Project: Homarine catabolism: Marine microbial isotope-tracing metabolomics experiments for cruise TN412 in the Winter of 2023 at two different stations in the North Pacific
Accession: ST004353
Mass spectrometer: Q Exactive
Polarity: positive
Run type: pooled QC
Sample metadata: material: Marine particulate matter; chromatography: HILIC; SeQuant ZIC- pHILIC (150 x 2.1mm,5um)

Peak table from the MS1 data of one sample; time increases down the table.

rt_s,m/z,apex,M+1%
1455,136.950,1.4e5,-
1455,90.526,1.0e5,-
1455,126.066,9.2e4,-
1455,391.866,7.4e4,-
1456,86.061,1.8e5,-
1456,242.914,8.2e4,-
1456,70.066,7.3e4,-
1457,83.038,2.2e5,-
1457,212.033,1.7e5,-
1458,425.853,1.3e5,-
1458,372.893,1.3e5,-
1458,656.795,1.2e5,-
1459,308.886,2.0e5,-
1459,400.870,1.9e5,-
1459,374.858,1.7e5,-
1459,129.335,1.6e5,-
1459,160.965,1.3e5,-
1459,253.916,1.1e5,-
1459,83.039,1.1e5,-
1460,332.901,3.6e5,-
1460,84.056,2.1e5,-
1460,95.019,9.5e4,-
1461,399.874,1.9e5,-
1461,94.546,1.7e5,-
1461,349.881,1.4e5,-
1461,637.781,1.4e5,-
1461,73.532,1.4e5,-
1461,161.999,1.0e5,-
1461,110.072,1.0e5,-
1462,455.846,2.6e5,-
1462,572.807,2.3e5,-
1462,95.044,1.9e5,-
1462,383.368,1.5e5,-
1462,96.053,1.2e5,-
1463,102.092,2.0e5,-
1463,426.850,1.0e5,-
1464,466.887,3.7e5,-
1464,531.817,2.2e5,-
1464,140.082,2.1e5,-
1464,97.076,1.1e5,-
1464,103.051,9.4e4,-
1465,504.837,2.2e5,-
1465,212.074,2.1e5,-
1465,128.877,1.9e5,-
1465,129.334,1.8e5,-
1466,495.883,1.7e5,-
1466,442.862,1.7e5,-
1466,613.839,1.7e5,-
1467,215.088,2.0e5,-
1467,217.089,1.8e5,-
1468,580.867,2.2e5,-
1468,87.056,1.7e5,-
1468,124.087,1.5e5,-
1470,582.838,1.5e5,-
1471,802.819,2.8e5,-
1471,612.868,2.6e5,-
1471,509.348,2.0e5,-
1471,697.823,1.9e5,-
1471,86.061,1.4e5,-
1472,676.775,3.0e5,-
1472,540.348,2.8e5,-
1472,835.757,2.5e5,-
1472,750.304,2.2e5,-
1472,238.068,1.6e5,-
1474,487.843,3.1e5,-
1474,790.823,2.2e5,-
1474,613.840,2.1e5,-
1476,677.814,3.5e5,-
1476,615.813,2.7e5,-
1476,487.367,2.5e5,-
1476,624.329,2.4e5,-
1476,554.815,2.4e5,-
1476,382.905,2.3e5,-
1476,761.795,2.0e5,-
1476,731.763,2.0e5,-
1477,529.357,3.7e5,-
1477,834.285,2.3e5,-
1477,95.086,2.1e5,-
1477,551.337,1.6e5,-
1477,467.357,1.5e5,-
1477,72.081,1.4e5,-
1477,550.869,3.1e5,-
1477,83.038,1.9e5,-
1477,250.051,1.8e5,-
1478,572.806,2.3e5,-
1478,886.766,2.2e5,-
1478,433.883,2.2e5,-
1478,803.285,1.6e5,-
1479,885.295,3.6e5,-
1479,823.295,3.4e5,-
1479,277.098,3.1e5,-
1479,748.832,3.0e5,-
1479,696.853,2.7e5,-
1479,572.851,2.5e5,-
1479,128.845,1.9e5,-
1479,185.115,1.8e5,-
1479,518.868,1.7e5,-
1479,455.847,1.6e5,-
1480,718.834,2.8e5,-
1480,495.883,2.7e5,-
